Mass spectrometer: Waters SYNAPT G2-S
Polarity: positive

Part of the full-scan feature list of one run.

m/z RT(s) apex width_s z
387.121 801 9.0e2 21 -
289.086 801 6.0e2 27 -
404.091 802 6.9e2 13 -
305.041 803 1.7e3 24 -
376.095 805 1.4e3 28 -
833.235 805 9.8e2 9 -
373.136 805 5.9e2 23 -
517.163 806 8.5e2 20 -
419.117 806 8.0e2 30 -
316.081 812 7.4e2 15 -
761.216 814 7.7e2 7 -
316.076 814 5.9e2 13 -
186.056 824 7.2e2 10 -
403.095 825 1.3e3 7 -
360.082 825 8.8e2 18 -
401.128 825 7.0e2 13 -
419.119 825 6.5e2 10 -
501.193 826 6.6e2 7 -
404.091 828 8.2e2 20 -
224.090 829 1.5e3 23 -
346.066 829 1.1e3 19 1
691.585 831 7.4e2 12 -
346.305 831 6.9e2 26 -
764.627 832 2.4e3 20 1
318.072 832 7.5e2 12 -
738.612 835 1.3e3 20 1
278.100 837 8.0e2 9 -
752.628 837 6.9e2 16 1
763.205 838 1.7e3 17 1
800.235 838 8.3e2 17 -
778.644 838 6.3e2 19 1
290.071 839 6.3e2 16 -
289.086 839 5.9e2 38 -
779.139 840 1.1e3 17 -
758.210 841 4.4e4 15 1
792.661 841 8.6e2 18 -
781.137 841 8.4e2 14 -
764.203 841 8.2e2 9 -
373.135 841 6.4e2 33 -
799.234 842 9.9e2 18 -
780.140 842 9.7e2 11 -
801.234 842 7.3e2 15 1
765.509 843 1.5e3 22 1
423.192 843 8.4e2 23 -
503.097 843 7.7e2 14 -
749.535 844 1.2e3 21 1
838.215 844 1.1e3 11 -
832.227 847 5.8e4 15 1
488.502 847 6.2e2 16 -
516.532 848 1.6e3 22 -
838.225 850 1.3e3 16 1
422.465 851 8.7e2 21 1
356.065 852 1.4e3 64 -
268.974 852 8.4e2 41 -
316.082 853 7.0e2 17 -
815.644 856 7.3e2 8 -
787.607 857 5.9e2 19 -
542.556 859 1.0e3 20 -
768.699 859 7.1e2 8 -
417.028 860 6.9e2 25 -
416.031 861 1.2e3 37 -
207.029 861 1.1e3 53 -
503.099 861 1.1e3 92 -
324.982 861 7.5e2 37 -
355.065 862 3.8e3 98 -
429.082 862 1.6e3 42 1
326.961 862 1.6e3 51 -
801.624 862 9.2e2 17 -
651.560 862 6.2e2 9 -
281.047 863 3.4e3 100 1
341.012 863 3.1e3 48 1
415.030 863 2.5e3 65 -
221.081 863 9.7e2 40 -
795.710 863 8.0e2 6 -
792.694 863 7.2e2 12 1
570.588 864 2.6e3 30 1
538.151 864 8.5e2 11 -
816.642 864 6.8e2 26 -
327.962 864 6.6e2 20 -
782.710 865 1.2e3 22 -
836.754 865 1.0e3 9 -
830.659 865 7.8e2 23 -
794.710 866 1.5e3 21 -
808.727 866 1.5e3 21 -
768.695 866 9.4e2 18 -
827.640 866 7.2e2 16 -
796.725 867 1.5e3 24 1
815.635 867 1.3e3 18 -
357.062 867 1.1e3 43 -
849.760 867 9.0e2 29 -
780.694 867 7.4e2 15 1
266.995 868 1.3e3 35 -
829.662 868 8.8e2 13 -
834.751 868 6.9e2 14 -
504.100 868 6.6e2 59 -
371.096 868 6.2e2 15 -
813.680 868 6.1e2 15 -
841.660 869 1.5e3 4 1
789.622 869 8.9e2 14 -
835.743 869 7.8e2 18 -
